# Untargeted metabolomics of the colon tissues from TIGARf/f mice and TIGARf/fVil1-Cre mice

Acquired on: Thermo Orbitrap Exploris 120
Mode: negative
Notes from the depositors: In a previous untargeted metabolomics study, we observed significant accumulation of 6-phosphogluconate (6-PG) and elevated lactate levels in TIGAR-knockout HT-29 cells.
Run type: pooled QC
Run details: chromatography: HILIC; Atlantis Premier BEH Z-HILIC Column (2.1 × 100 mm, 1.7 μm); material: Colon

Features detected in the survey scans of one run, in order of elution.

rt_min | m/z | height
6.38 | 565.053 | 4.6e4
6.38 | 669.038 | 2.8e4
6.39 | 126.905 | 1.1e5
6.39 | 356.387 | 4.3e4
6.39 | 364.951 | 2.4e4
6.39 | 73.029 | 1.4e5
6.39 | 504.263 | 3.0e4
6.40 | 134.895 | 2.7e5
6.40 | 568.058 | 2.2e5
6.40 | 628.036 | 4.4e4
6.40 | 762.305 | 2.6e4
6.40 | 139.026 | 2.4e4
6.40 | 85.004 | 2.4e5
6.40 | 154.947 | 2.3e5
6.41 | 128.035 | 4.2e5
6.41 | 485.199 | 6.2e4
6.41 | 314.930 | 3.2e4
6.41 | 126.905 | 1.4e5
6.41 | 577.044 | 2.3e4
6.41 | 179.056 | 4.7e5
6.41 | 557.067 | 3.6e5
6.41 | 154.947 | 2.4e5
6.41 | 111.009 | 1.9e5
6.41 | 991.691 | 9.0e4
6.41 | 547.076 | 6.8e4
6.41 | 587.035 | 4.1e4
6.42 | 575.997 | 2.3e4
6.42 | 708.350 | 2.8e4
6.42 | 661.552 | 2.7e4
6.42 | 121.016 | 2.5e4
6.43 | 579.048 | 1.4e5
6.43 | 536.585 | 9.9e4
6.43 | 826.743 | 2.6e4
6.43 | 669.038 | 2.4e4
6.43 | 658.001 | 2.3e4
6.43 | 569.057 | 4.6e4
6.43 | 636.009 | 2.7e4
6.44 | 546.075 | 4.6e5
6.44 | 78.959 | 1.0e5
6.44 | 135.031 | 5.3e4
6.44 | 118.016 | 3.1e4
6.44 | 224.023 | 2.4e4
6.44 | 580.049 | 2.7e4
6.44 | 742.068 | 2.5e4
6.45 | 557.568 | 1.3e5
6.45 | 986.098 | 2.3e4
6.45 | 821.002 | 2.3e4
6.46 | 73.030 | 1.3e5
6.46 | 204.000 | 2.5e4
6.46 | 826.075 | 5.8e4
6.46 | 401.087 | 2.8e4
6.46 | 256.961 | 2.5e4
6.46 | 133.014 | 4.1e5
6.46 | 179.056 | 4.1e5
6.46 | 126.905 | 1.4e5
6.46 | 620.050 | 9.1e4
6.46 | 234.872 | 2.8e4
6.46 | 558.567 | 2.7e4
6.46 | 159.894 | 2.3e4
6.47 | 707.777 | 3.0e4
6.47 | 128.035 | 4.0e5
6.48 | 991.892 | 7.8e4
6.48 | 558.067 | 5.6e4
6.48 | 165.067 | 3.7e4
6.48 | 511.939 | 2.5e4
6.48 | 563.044 | 2.3e4
6.48 | 179.056 | 4.2e5
6.49 | 74.025 | 2.5e5
6.49 | 398.989 | 2.5e4
6.49 | 576.545 | 2.4e4
6.50 | 554.062 | 4.3e4
6.50 | 609.052 | 2.4e4
6.50 | 708.207 | 3.0e4
6.50 | 537.086 | 2.9e4
6.50 | 183.139 | 2.9e4
6.51 | 565.554 | 2.3e4
6.51 | 119.017 | 1.1e5
6.52 | 179.056 | 4.2e5
6.52 | 139.985 | 2.3e4
6.52 | 631.040 | 2.2e4
6.52 | 78.959 | 9.8e4
6.52 | 825.908 | 5.0e4
6.52 | 174.992 | 2.6e4
6.53 | 991.691 | 8.6e4
6.54 | 166.984 | 9.6e4
6.54 | 482.961 | 4.1e4
6.54 | 135.031 | 4.6e4
6.54 | 91.030 | 3.0e4
6.54 | 836.977 | 2.4e4
6.55 | 221.031 | 2.7e4
6.55 | 111.009 | 1.8e5
6.55 | 707.920 | 3.6e4
6.55 | 295.005 | 2.9e4
6.56 | 111.020 | 1.4e5
6.56 | 128.035 | 4.1e5
6.57 | 708.063 | 4.0e4
6.57 | 825.741 | 2.5e4
6.58 | 173.958 | 2.5e4
6.58 | 126.905 | 1.3e5
6.59 | 133.014 | 3.2e5
6.59 | 111.009 | 2.0e5
6.59 | 305.069 | 1.8e5
6.59 | 759.094 | 4.3e4
6.59 | 611.145 | 4.0e5
6.59 | 633.127 | 1.7e5
6.59 | 655.109 | 1.2e5
6.59 | 235.974 | 2.6e4
6.59 | 841.096 | 2.4e4
6.60 | 154.947 | 2.2e5
6.60 | 677.090 | 9.5e4
6.60 | 272.089 | 4.0e4
6.60 | 112.015 | 2.8e4
6.60 | 294.993 | 2.5e4
6.60 | 693.064 | 2.4e4
6.60 | 613.140 | 3.2e4
6.60 | 762.306 | 2.6e4
6.60 | 172.958 | 1.5e5
6.60 | 116.072 | 1.4e5
6.60 | 612.148 | 1.1e5
6.60 | 656.111 | 2.6e4
6.61 | 305.570 | 3.3e4
6.61 | 74.025 | 2.5e5
6.62 | 702.053 | 3.0e4
6.62 | 128.035 | 4.3e5
6.62 | 154.947 | 2.2e5
6.62 | 291.091 | 3.5e4
6.62 | 198.954 | 2.4e4
6.63 | 134.895 | 1.9e5
6.63 | 135.031 | 5.7e4
6.63 | 136.027 | 2.4e4
6.63 | 420.991 | 2.3e4
6.63 | 112.040 | 2.3e4
6.64 | 87.009 | 7.9e4
6.64 | 73.030 | 1.3e5
6.64 | 479.584 | 3.0e4
6.64 | 520.985 | 2.8e4
6.64 | 442.017 | 2.7e4
6.64 | 282.976 | 2.5e4
6.64 | 732.980 | 2.4e4
6.64 | 165.019 | 2.3e4
6.65 | 101.061 | 1.4e5
6.65 | 119.947 | 1.0e5
6.65 | 675.945 | 2.9e4
6.65 | 938.195 | 8.3e4
6.65 | 468.594 | 4.4e4
6.65 | 109.016 | 2.6e4
6.65 | 196.903 | 2.4e4
6.66 | 128.035 | 3.9e5
6.66 | 120.032 | 2.0e5
6.66 | 172.958 | 1.6e5
6.66 | 399.009 | 6.0e4
6.66 | 708.064 | 3.5e4
6.66 | 992.495 | 3.0e4
6.66 | 154.947 | 2.3e5
6.66 | 304.979 | 2.4e4
6.66 | 991.091 | 2.3e4
6.67 | 490.576 | 5.7e4
6.67 | 401.087 | 3.2e4
6.67 | 180.067 | 2.3e4
6.67 | 457.602 | 4.6e5
6.67 | 73.029 | 1.1e5
6.67 | 485.562 | 4.0e4
6.67 | 939.197 | 3.0e4
6.67 | 961.179 | 2.7e4
6.67 | 269.249 | 2.3e4
6.68 | 916.213 | 9.7e4
6.68 | 166.018 | 4.9e4
6.68 | 982.158 | 4.4e4
6.68 | 155.947 | 3.2e4
6.68 | 992.093 | 2.7e4
6.68 | 94.030 | 2.4e4
6.68 | 778.992 | 2.5e4
6.69 | 179.056 | 4.2e5
6.69 | 128.035 | 3.9e5
6.69 | 111.009 | 1.5e5
6.69 | 960.176 | 6.5e4
6.69 | 501.567 | 5.4e4
6.69 | 486.560 | 2.8e4
6.69 | 825.908 | 6.4e4
6.69 | 171.103 | 2.3e4
6.69 | 80.002 | 2.5e4
6.70 | 502.068 | 3.0e4
6.70 | 707.920 | 6.1e4
6.70 | 135.031 | 5.2e4
6.70 | 826.576 | 3.7e4
6.70 | 210.972 | 3.0e4
6.70 | 1004.140 | 2.3e4
6.71 | 85.004 | 3.4e5
6.71 | 93.009 | 3.4e4
6.71 | 111.009 | 1.5e5
6.71 | 580.942 | 2.6e4
6.72 | 458.601 | 7.1e4
6.72 | 134.895 | 1.8e5
6.72 | 73.029 | 1.3e5
6.72 | 649.009 | 2.6e4
6.72 | 160.893 | 2.3e4
6.73 | 179.056 | 4.0e5
6.73 | 707.777 | 2.8e4
6.73 | 126.905 | 1.3e5
6.73 | 388.029 | 3.6e4
